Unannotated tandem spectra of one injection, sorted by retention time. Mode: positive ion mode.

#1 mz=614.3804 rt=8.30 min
264.268: 999
138.054: 673
168.063: 533
204.086: 408
520.507: 353
186.076: 228
265.270: 183
521.515: 137
139.056: 132
502.497: 117
126.052: 116
282.280: 114
252.265: 111
504.507: 95

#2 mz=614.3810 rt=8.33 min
264.269: 999
138.053: 558
168.066: 428
204.085: 413
520.508: 393
186.073: 256
521.508: 218
366.137: 188
502.500: 160
126.052: 120
265.268: 109
504.508: 109
282.279: 105
139.055: 98

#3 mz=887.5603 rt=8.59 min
627.535: 999
628.535: 594
184.073: 435
283.016: 347
629.544: 284
341.302: 237
630.552: 149
203.185: 97
342.309: 97
625.513: 92
123.078: 71
339.294: 70
269.224: 69
626.523: 56

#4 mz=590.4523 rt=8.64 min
104.106: 999
184.072: 929
590.456: 682
124.998: 282
588.433: 231
181.022: 93
104.137: 92
105.108: 67
185.078: 54
221.220: 40
179.134: 40
135.114: 39
95.084: 38
389.366: 35

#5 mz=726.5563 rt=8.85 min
542.490: 999
666.481: 861
667.485: 429
543.493: 364
337.273: 330
339.289: 299
146.980: 216
184.072: 212
726.557: 166
86.095: 86
668.489: 86
338.276: 81
390.275: 73
363.283: 71

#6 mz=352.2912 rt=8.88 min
264.267: 999
184.072: 803
185.074: 112
265.266: 78
256.261: 47
136.119: 42
257.270: 35
109.097: 33
209.078: 32
258.266: 31
124.994: 31
93.074: 26
88.073: 24
177.131: 24

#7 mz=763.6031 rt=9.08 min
184.072: 999
707.499: 153
185.075: 64
708.500: 50
623.501: 44
561.523: 43
146.979: 37
583.502: 32
763.608: 27
625.513: 23
760.615: 22

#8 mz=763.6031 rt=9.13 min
184.072: 999
707.495: 196
561.523: 57
708.505: 52
146.980: 45
185.075: 44
583.506: 33
623.498: 23
625.517: 22

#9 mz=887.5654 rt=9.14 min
184.072: 999
627.534: 360
628.533: 210
341.303: 203
884.738: 82
629.543: 74
283.019: 68
883.748: 62
185.075: 57
342.300: 55
269.221: 49
770.620: 47
638.363: 43
361.302: 41

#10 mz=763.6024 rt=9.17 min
184.072: 999
707.496: 241
146.981: 89
185.074: 80
708.500: 60
561.521: 49
583.500: 38
760.611: 30
184.104: 26

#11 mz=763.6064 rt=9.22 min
184.072: 999
707.497: 266
185.075: 109
146.980: 77
708.498: 72
561.525: 58
583.500: 38
186.078: 35
760.607: 31
625.522: 30
761.640: 22
763.614: 21
623.506: 21

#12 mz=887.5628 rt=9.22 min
184.072: 999
627.536: 773
629.551: 176
147.116: 168
884.735: 160
770.624: 127
283.023: 103
177.159: 83
628.520: 83
133.102: 80
203.190: 79
341.324: 78
285.024: 72
117.067: 65

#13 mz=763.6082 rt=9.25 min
184.073: 999
707.497: 301
708.507: 91
185.077: 65
146.979: 58
561.524: 48
583.506: 47
562.531: 37
625.517: 35
124.997: 32
186.076: 24

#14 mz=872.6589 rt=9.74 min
184.072: 999
813.579: 101
815.572: 59
146.981: 42
872.655: 41
817.615: 34
185.076: 33
611.537: 27
208.906: 26
281.098: 23
689.578: 23
294.186: 21
671.632: 21

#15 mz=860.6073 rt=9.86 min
184.072: 999
262.251: 911
518.491: 647
519.492: 311
185.073: 182
500.481: 180
857.715: 141
263.254: 136
842.584: 129
501.484: 65
843.598: 63
280.261: 62
856.709: 59
124.998: 57

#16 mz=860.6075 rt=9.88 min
184.072: 999
518.492: 682
262.250: 554
519.495: 219
842.597: 151
857.712: 144
280.264: 138
500.483: 107
263.255: 94
856.708: 85
185.078: 70
501.488: 68
502.501: 51
858.715: 48

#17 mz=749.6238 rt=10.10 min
184.073: 999
361.274: 275
185.075: 105
392.293: 60
389.307: 54
611.537: 49
746.608: 45
747.607: 39
362.276: 34
269.226: 30
307.301: 30
605.546: 27
203.178: 26

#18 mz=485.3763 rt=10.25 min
326.287: 999
268.298: 416
172.078: 255
327.288: 164
485.379: 161
382.371: 136
141.109: 100
116.013: 97
292.298: 97
269.301: 95
140.104: 91
111.115: 77
326.344: 72
283.242: 61

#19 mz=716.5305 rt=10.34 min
184.073: 999
577.520: 284
575.503: 177
578.536: 68
576.507: 62
339.289: 54
185.074: 51
337.276: 43
263.232: 42
239.240: 40
184.169: 25
308.299: 25
246.231: 21

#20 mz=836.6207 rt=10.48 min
184.071: 999
836.618: 174
361.275: 152
362.272: 99
654.554: 86
146.982: 82
778.553: 61
834.596: 59
652.544: 59
653.609: 51
780.540: 50
119.081: 48
834.654: 46
107.083: 46

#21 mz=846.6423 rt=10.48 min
184.071: 999
787.564: 116
791.605: 62
789.552: 51
843.598: 51
233.201: 45
644.617: 45
782.569: 44
185.079: 42
641.565: 41
788.545: 39
125.004: 38
666.574: 38
791.560: 36

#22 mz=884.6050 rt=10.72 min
884.602: 999
184.072: 358
882.732: 66
186.079: 62
317.202: 52
86.102: 46
721.440: 36
560.278: 33

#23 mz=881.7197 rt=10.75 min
184.072: 999
268.001: 64
305.988: 62
825.655: 55
185.080: 51
818.614: 47
536.493: 45
348.300: 44
881.725: 42
826.664: 41
877.699: 41
520.500: 40

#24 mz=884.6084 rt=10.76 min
884.608: 999
184.070: 200
881.724: 30
869.507: 29
694.486: 26
882.732: 24
185.074: 23

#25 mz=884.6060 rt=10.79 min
884.608: 999
184.072: 170
184.119: 34
882.724: 32
881.469: 30
882.966: 30
669.398: 24
799.619: 22

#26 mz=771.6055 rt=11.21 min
184.073: 999
185.076: 51
768.586: 40
629.548: 37
771.602: 36
767.573: 35
769.592: 26

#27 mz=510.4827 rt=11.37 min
264.266: 999
236.237: 865
265.270: 274
85.026: 158
228.229: 126
254.243: 109
237.241: 101
253.273: 73
123.038: 69
95.087: 67
107.082: 65
224.234: 57
282.282: 57
252.265: 51

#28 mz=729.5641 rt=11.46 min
184.073: 999
337.272: 219
339.291: 118
361.271: 100
589.568: 78
365.263: 74
362.283: 72
125.001: 69
338.278: 69
363.284: 67
266.285: 52
307.304: 51
163.146: 48
587.551: 48

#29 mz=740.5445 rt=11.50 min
184.071: 999
603.539: 203
601.520: 142
602.528: 115
683.501: 110
164.008: 107
599.513: 103
738.526: 87
120.963: 81
86.104: 77
265.244: 70
121.101: 68
681.480: 63
312.260: 60

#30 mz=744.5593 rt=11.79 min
184.071: 999
603.532: 332
265.250: 179
601.516: 133
703.462: 132
145.992: 100
463.216: 99
164.009: 97
399.221: 93
97.068: 85
605.542: 84
605.483: 77
602.513: 70
81.070: 67

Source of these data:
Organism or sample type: Homo sapiens
Mass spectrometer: maXis
Material: sputum
Clinical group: cystic fibrosis
Extract: ethyl acetate and methanol
Method: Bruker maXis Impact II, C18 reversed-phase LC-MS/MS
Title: Longitudinal CF Sputum Samples
Keywords: Cystic Fibrosis
